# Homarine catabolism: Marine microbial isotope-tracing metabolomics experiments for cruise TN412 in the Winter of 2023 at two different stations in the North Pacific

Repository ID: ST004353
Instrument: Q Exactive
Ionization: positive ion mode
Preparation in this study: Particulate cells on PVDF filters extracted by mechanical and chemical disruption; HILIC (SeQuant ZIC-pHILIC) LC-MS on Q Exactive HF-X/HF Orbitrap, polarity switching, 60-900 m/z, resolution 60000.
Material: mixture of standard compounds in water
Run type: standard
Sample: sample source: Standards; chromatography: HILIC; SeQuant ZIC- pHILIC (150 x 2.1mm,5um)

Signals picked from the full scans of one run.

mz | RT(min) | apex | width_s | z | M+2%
189.076 | 2.30 | 8.0e5 | 5 | 1 | -
262.129 | 2.30 | 8.0e5 | 4 | - | -
234.097 | 2.30 | 5.7e5 | 4 | - | -
316.139 | 2.30 | 3.6e5 | 5 | 1 | -
103.039 | 2.30 | 3.1e5 | 5 | - | -
288.108 | 2.30 | 3.1e5 | 5 | - | -
233.040 | 2.30 | 2.9e5 | 5 | - | -
115.076 | 2.30 | 2.8e5 | 5 | - | -
98.072 | 2.31 | 2.4e6 | 4 | 1 | 12
73.077 | 2.31 | 2.3e6 | 4 | - | -
112.087 | 2.31 | 1.5e6 | 4 | - | -
101.071 | 2.31 | 1.5e6 | 4 | - | -
123.041 | 2.31 | 1.2e6 | 17 | 1 | 12
94.046 | 2.31 | 8.2e5 | 4 | - | -
97.076 | 2.31 | 7.4e5 | 4 | - | -
140.082 | 2.31 | 6.2e5 | 4 | - | -
110.072 | 2.31 | 5.2e5 | 4 | - | -
164.067 | 2.31 | 4.9e5 | 21 | - | -
122.071 | 2.31 | 3.8e5 | 4 | - | -
102.067 | 2.31 | 3.6e5 | 5 | - | -
137.082 | 2.31 | 3.4e5 | 4 | - | -
85.077 | 2.31 | 3.3e5 | 7 | - | -
125.082 | 2.31 | 3.1e5 | 4 | - | -
154.097 | 2.31 | 3.0e5 | 5 | - | -
125.071 | 2.31 | 2.9e5 | 16 | - | -
117.066 | 2.31 | 2.9e5 | 4 | - | -
136.087 | 2.31 | 2.8e5 | 5 | - | -
89.071 | 2.31 | 2.7e5 | 4 | - | -
84.056 | 2.31 | 2.5e5 | 4 | - | -
118.065 | 2.33 | 8.6e5 | 7 | - | -
220.082 | 2.33 | 3.0e5 | 6 | - | -
298.097 | 2.36 | 3.8e6 | 17 | 1 | 4
128.954 | 2.36 | 9.4e5 | 48 | - | -
136.062 | 2.37 | 2.8e5 | 20 | 1 | -
223.046 | 2.37 | 2.4e5 | 10 | 1 | 13
104.071 | 2.40 | 7.1e5 | 118 | - | -
88.076 | 2.54 | 3.8e5 | 49 | - | -
118.065 | 2.59 | 8.6e5 | 18 | - | -
101.071 | 2.60 | 3.4e5 | 6 | - | -
94.046 | 2.60 | 3.0e5 | 18 | - | -
112.087 | 2.62 | 2.9e5 | 6 | - | -
96.089 | 2.71 | 3.2e5 | 8 | - | -
118.065 | 2.77 | 8.9e5 | 17 | - | -
236.149 | 2.77 | 2.4e5 | 22 | 1 | -
213.073 | 2.79 | 5.2e5 | 27 | - | -
144.982 | 2.80 | 2.4e5 | 72 | - | -
127.050 | 2.88 | 4.4e5 | 33 | - | -
96.089 | 2.90 | 3.7e5 | 26 | - | -
98.072 | 2.90 | 3.3e5 | 11 | - | -
124.087 | 3.00 | 3.5e5 | 34 | - | -
112.087 | 3.00 | 3.3e5 | 4 | 3 | -
83.061 | 3.09 | 1.3e6 | 216 | - | -
88.076 | 3.09 | 3.2e5 | 27 | - | -
98.072 | 3.14 | 9.8e5 | 4 | - | -
73.077 | 3.14 | 6.5e5 | 4 | - | -
112.087 | 3.14 | 5.3e5 | 4 | - | -
94.046 | 3.14 | 4.6e5 | 4 | - | -
101.071 | 3.14 | 3.5e5 | 4 | - | -
110.072 | 3.14 | 3.2e5 | 4 | - | -
97.076 | 3.14 | 3.1e5 | 4 | - | -
122.071 | 3.14 | 3.0e5 | 4 | - | -
118.065 | 3.19 | 8.7e5 | 16 | - | -
96.089 | 3.20 | 4.0e5 | 8 | - | -
118.065 | 3.28 | 8.9e5 | 5 | - | -
118.065 | 3.39 | 9.6e5 | 7 | - | -
81.045 | 3.42 | 4.9e5 | 23 | - | -
140.082 | 3.45 | 4.6e7 | 20 | 1 | -
141.079 | 3.45 | 5.2e5 | 19 | 1 | -
122.071 | 3.46 | 3.2e5 | 21 | - | -
85.077 | 3.52 | 2.7e5 | 4 | - | -
98.072 | 3.57 | 8.8e5 | 4 | - | -
112.087 | 3.57 | 4.0e5 | 5 | - | -
101.071 | 3.57 | 3.0e5 | 4 | - | -
74.097 | 3.58 | 7.9e5 | 27 | - | -
122.068 | 3.58 | 6.3e5 | 7 | - | -
91.055 | 3.60 | 7.7e5 | 10 | - | -
118.065 | 3.72 | 2.2e6 | 37 | 1 | -
93.070 | 3.72 | 4.7e5 | 33 | - | -
166.123 | 3.74 | 7.4e7 | 27 | 1 | -
121.065 | 3.74 | 1.3e7 | 27 | 1 | -
91.055 | 3.75 | 1.1e6 | 9 | - | -
87.045 | 3.78 | 1.1e6 | 17 | - | -
92.037 | 3.78 | 9.2e5 | 11 | - | -
581.219 | 3.78 | 2.9e5 | 16 | 1 | -
103.055 | 3.81 | 1.2e6 | 27 | 1 | -
167.120 | 3.81 | 2.7e5 | 27 | - | -
91.055 | 3.84 | 1.0e6 | 12 | 1 | -
254.115 | 3.86 | 3.3e5 | 26 | - | -
92.037 | 3.87 | 9.3e5 | 86 | - | -
137.059 | 3.87 | 2.4e5 | 32 | - | -
98.072 | 3.89 | 9.6e5 | 3 | - | -
253.106 | 3.89 | 5.8e5 | 32 | - | -
85.077 | 3.89 | 2.6e5 | 4 | - | -
101.071 | 3.90 | 4.5e5 | 4 | - | -
96.089 | 3.90 | 4.1e5 | 50 | - | -
112.112 | 3.92 | 6.3e7 | 552 | 1 | -
252.109 | 3.92 | 4.1e7 | 31 | 1 | -
83.061 | 3.92 | 1.3e6 | 18 | - | -
128.954 | 3.92 | 7.3e5 | 62 | - | -
274.091 | 3.92 | 3.8e5 | 27 | - | -
